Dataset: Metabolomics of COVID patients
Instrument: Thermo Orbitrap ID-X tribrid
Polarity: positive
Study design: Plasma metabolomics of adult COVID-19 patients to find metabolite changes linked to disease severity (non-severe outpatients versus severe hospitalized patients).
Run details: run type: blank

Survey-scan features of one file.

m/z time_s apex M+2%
357.3557 656 3.3e5 -
197.0784 656 3.2e5 -
137.1326 656 3.0e5 -
354.3366 657 9.9e5 -
399.2040 657 7.5e5 -
325.3026 657 6.0e5 -
236.2091 657 5.1e5 -
322.3469 657 4.7e5 -
107.0704 657 4.6e5 -
139.1118 657 4.5e5 -
332.2797 657 4.2e5 -
99.0442 657 3.7e5 -
487.3603 657 3.0e5 -
241.1982 657 2.9e5 -
135.1169 657 2.7e5 -
321.2786 657 2.6e5 -
91.0576 657 7.3e5 -
241.1799 657 4.6e5 -
299.2766 657 4.4e5 -
433.2927 657 4.4e5 -
310.3006 658 2.0e6 -
270.2792 658 1.5e6 -
471.3079 658 4.8e5 -
259.1904 658 4.8e5 -
460.3789 658 4.1e5 -
132.9028 658 3.2e5 -
257.1900 658 9.8e5 -
385.2259 658 7.6e5 -
247.2055 658 7.1e5 -
401.3049 658 6.5e5 -
351.2691 658 5.6e5 -
309.1308 658 4.5e5 -
413.2866 658 3.8e5 -
409.2194 658 3.6e5 -
187.1329 658 3.5e5 -
457.2558 659 1.5e6 -
343.2932 659 9.3e5 -
399.3469 659 5.7e5 -
376.3184 659 5.6e5 -
432.3501 659 3.7e5 -
144.1383 659 3.0e5 -
120.0198 659 3.0e5 -
353.1569 659 3.0e5 -
310.2961 659 2.7e5 -
123.0648 659 2.7e5 -
378.2484 659 2.7e5 -
294.9198 659 2.4e5 -
313.2558 659 2.2e6 -
93.0368 659 8.7e5 -
403.2475 659 7.4e5 -
127.0755 659 3.0e5 -
377.2843 659 2.8e5 -
353.3412 659 4.1e5 -
109.0493 659 3.9e5 -
183.1015 659 3.5e5 -
397.2261 659 3.4e5 -
343.2265 659 3.3e5 -
277.2139 660 1.3e6 -
372.3007 660 1.0e6 -
367.2154 660 1.0e6 -
84.9607 660 5.5e5 -
405.3339 660 4.8e5 -
458.2593 660 4.2e5 -
269.2839 660 3.9e5 -
387.2924 660 3.9e5 -
445.1197 660 3.7e5 -
341.2507 660 3.3e5 -
279.2319 660 1.4e6 -
223.0637 660 4.4e5 -
375.3229 660 4.4e5 -
214.0897 660 2.6e5 -
74.0967 661 1.2e6 -
300.2898 661 6.6e5 -
341.1997 661 7.9e5 -
312.2898 661 4.8e5 -
413.2143 661 4.4e5 -
298.2741 661 4.1e5 -
332.3313 661 4.1e5 -
81.3229 661 3.7e5 -
398.2954 661 2.4e5 -
357.3093 661 8.5e5 -
425.2935 661 4.7e5 -
250.9922 661 4.2e5 -
411.3269 661 3.9e5 -
198.1933 661 3.6e5 -
88.9912 661 3.6e5 -
439.2301 661 3.5e5 -
411.3068 661 3.2e5 -
153.1274 661 2.9e5 -
437.3051 661 2.4e5 -
459.2439 662 4.2e5 -
314.2770 662 3.8e5 -
173.9614 662 2.6e5 -
75.0263 662 3.1e6 -
120.1020 662 2.5e6 -
327.2988 662 2.2e6 -
299.1894 662 8.3e5 -
385.3314 662 5.6e5 -
482.4053 662 3.7e5 -
353.3048 662 3.3e5 -
